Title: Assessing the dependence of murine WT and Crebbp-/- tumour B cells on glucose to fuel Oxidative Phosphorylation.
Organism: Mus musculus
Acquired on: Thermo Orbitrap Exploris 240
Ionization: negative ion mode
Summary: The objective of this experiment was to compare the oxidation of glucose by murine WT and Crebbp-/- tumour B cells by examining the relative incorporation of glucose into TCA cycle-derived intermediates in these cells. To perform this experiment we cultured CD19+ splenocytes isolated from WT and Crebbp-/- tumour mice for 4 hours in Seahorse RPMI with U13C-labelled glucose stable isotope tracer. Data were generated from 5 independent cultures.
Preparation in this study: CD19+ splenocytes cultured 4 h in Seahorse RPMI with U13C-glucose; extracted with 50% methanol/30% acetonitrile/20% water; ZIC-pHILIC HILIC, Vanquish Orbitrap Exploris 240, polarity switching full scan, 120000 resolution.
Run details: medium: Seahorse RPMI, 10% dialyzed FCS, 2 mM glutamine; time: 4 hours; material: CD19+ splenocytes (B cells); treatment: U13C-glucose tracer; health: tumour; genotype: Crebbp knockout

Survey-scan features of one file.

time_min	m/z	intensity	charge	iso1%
8.20	322.073	1.3e5	-	-
8.20	147.043	1.2e5	-	-
8.20	76.031	1.1e5	-	-
8.20	506.098	9.1e4	1	27
8.20	165.058	9.0e4	-	-
8.20	258.038	8.5e4	-	-
8.20	107.045	6.6e4	-	-
8.20	353.036	6.6e4	-	-
8.20	526.156	5.3e4	-	-
8.20	737.257	4.6e4	-	-
8.20	695.204	4.3e4	-	-
8.20	522.063	4.1e4	-	-
8.20	172.000	4.0e4	-	-
8.22	337.063	5.7e5	1	31
8.22	110.985	3.3e5	-	-
8.22	293.099	2.4e5	1	22
8.22	331.055	1.8e5	-	-
8.22	318.091	1.6e5	1	20
8.22	500.081	1.1e5	1	23
8.22	478.099	1.1e5	-	-
8.22	327.997	8.9e4	-	-
8.22	343.995	8.5e4	-	-
8.22	169.031	7.3e4	-	-
8.22	191.056	6.0e4	-	-
8.22	360.144	5.8e4	-	-
8.22	243.062	5.2e4	-	-
8.22	339.200	4.9e4	-	-
8.22	549.154	4.3e4	-	-
8.22	449.056	4.2e4	-	-
8.22	569.225	3.9e4	-	-
8.23	526.169	4.2e5	1	27
8.23	331.046	3.8e5	1	17
8.23	261.073	1.9e5	1	15
8.23	214.049	1.7e5	-	-
8.23	484.116	1.3e5	1	30
8.23	353.028	1.2e5	-	-
8.23	188.963	1.1e5	-	-
8.23	250.020	1.0e5	-	-
8.23	359.045	9.7e4	-	-
8.23	266.005	9.2e4	-	-
